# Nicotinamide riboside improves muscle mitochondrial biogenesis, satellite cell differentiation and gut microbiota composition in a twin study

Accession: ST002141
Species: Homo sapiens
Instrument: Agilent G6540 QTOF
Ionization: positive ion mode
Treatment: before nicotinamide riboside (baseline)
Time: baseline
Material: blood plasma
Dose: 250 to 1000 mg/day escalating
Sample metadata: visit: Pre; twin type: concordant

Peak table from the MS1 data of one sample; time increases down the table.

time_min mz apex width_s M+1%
1.81 319.286 4.1e2 7 -
1.81 222.115 3.9e2 6 -
1.82 500.276 2.2e3 7 -
1.82 299.140 1.5e3 4 -
1.82 244.191 1.3e3 26 -
1.82 710.202 4.6e2 6 -
1.83 409.365 5.3e2 5 -
1.83 111.091 4.6e2 22 -
1.83 147.982 4.1e2 12 -
1.83 126.111 4.0e2 14 -
1.84 226.083 1.7e3 4 -
1.84 428.382 7.7e2 12 -
1.84 531.219 6.4e2 4 -
1.84 214.181 6.2e2 13 -
1.84 242.220 5.6e2 5 -
1.84 162.127 5.3e2 25 -
1.84 172.133 4.2e2 4 -
1.85 227.174 1.1e3 9 -
1.85 272.235 6.7e2 10 -
1.85 527.266 4.1e2 3 -
1.85 340.350 3.9e2 7 -
1.86 145.133 1.2e3 4 -
1.86 316.320 6.1e2 15 -
1.86 172.097 5.9e2 10 -
1.86 133.059 4.6e2 2 -
1.86 251.185 4.3e2 6 -
1.86 454.373 4.3e2 10 -
1.86 416.144 3.8e2 3 -
1.87 145.985 7.5e2 5 -
1.87 381.340 5.7e2 40 -
1.87 539.352 5.3e2 9 -
1.87 128.028 4.7e2 2 -
1.87 300.200 4.5e2 7 -
1.87 372.275 4.2e2 10 -
1.88 265.116 1.6e3 4 -
1.89 260.071 1.5e3 3 -
1.89 243.206 7.5e2 15 -
1.89 203.064 7.5e2 5 -
1.89 391.282 5.6e2 15 -
1.89 562.351 5.5e2 7 -
1.89 199.179 5.4e2 7 -
1.89 364.306 4.8e2 10 -
1.89 148.112 4.7e2 10 -
1.89 386.122 3.9e2 13 -
1.90 199.083 1.3e3 4 -
1.90 538.350 1.3e3 10 -
1.90 195.186 7.8e2 11 -
1.90 287.171 7.2e2 4 -
1.90 181.072 6.0e2 2 -
1.90 356.194 4.7e2 5 -
1.90 119.090 4.0e2 4 -
1.91 364.344 1.3e3 4 -
1.91 537.536 1.2e3 50 -
1.91 100.051 9.2e2 2 -
1.91 143.155 9.1e2 5 -
1.91 398.373 5.8e2 4 -
1.92 680.341 1.0e3 5 -
1.92 476.276 9.6e2 5 -
1.92 923.012 9.5e2 83 -
1.92 659.513 5.8e2 21 -
1.92 153.138 4.0e2 6 -
1.92 309.298 3.9e2 15 -
1.93 289.293 7.6e2 5 -
1.93 336.318 7.4e2 4 -
1.93 708.506 6.1e2 5 -
1.93 565.568 5.8e2 4 -
1.93 210.163 4.5e2 11 -
1.93 256.176 4.4e2 18 -
1.93 485.358 4.2e2 3 -
1.94 626.304 1.1e3 4 49
1.94 658.359 1.0e3 7 56
1.94 181.134 7.0e2 33 -
1.94 536.332 6.2e2 5 -
1.94 679.511 5.8e2 4 -
1.94 354.337 4.7e2 15 -
1.94 422.349 4.3e2 20 -
1.95 192.105 1.8e3 4 -
1.95 175.078 1.0e3 4 -
1.95 585.475 5.5e2 7 -
1.95 213.197 5.4e2 16 -
1.95 257.221 5.0e2 7 -
1.95 283.177 4.7e2 10 -
1.95 157.170 4.3e2 10 -
1.96 663.454 2.4e3 104 -
1.96 384.347 1.4e3 78 37
1.96 570.256 1.1e3 4 -
1.96 310.165 1.1e3 4 -
1.96 266.223 9.8e2 10 -
1.96 313.157 9.4e2 4 -
1.96 546.256 8.3e2 7 -
1.96 301.120 7.0e2 12 -
1.96 89.060 4.7e2 9 -
1.96 530.316 4.6e2 4 -
1.96 396.359 4.4e2 6 -
1.97 564.248 1.8e3 4 34
1.97 1073.564 1.6e3 2 41
1.97 276.196 1.2e3 17 -
1.97 508.341 1.1e3 3 -
1.97 337.143 9.1e2 17 -
1.97 551.211 8.0e2 4 -
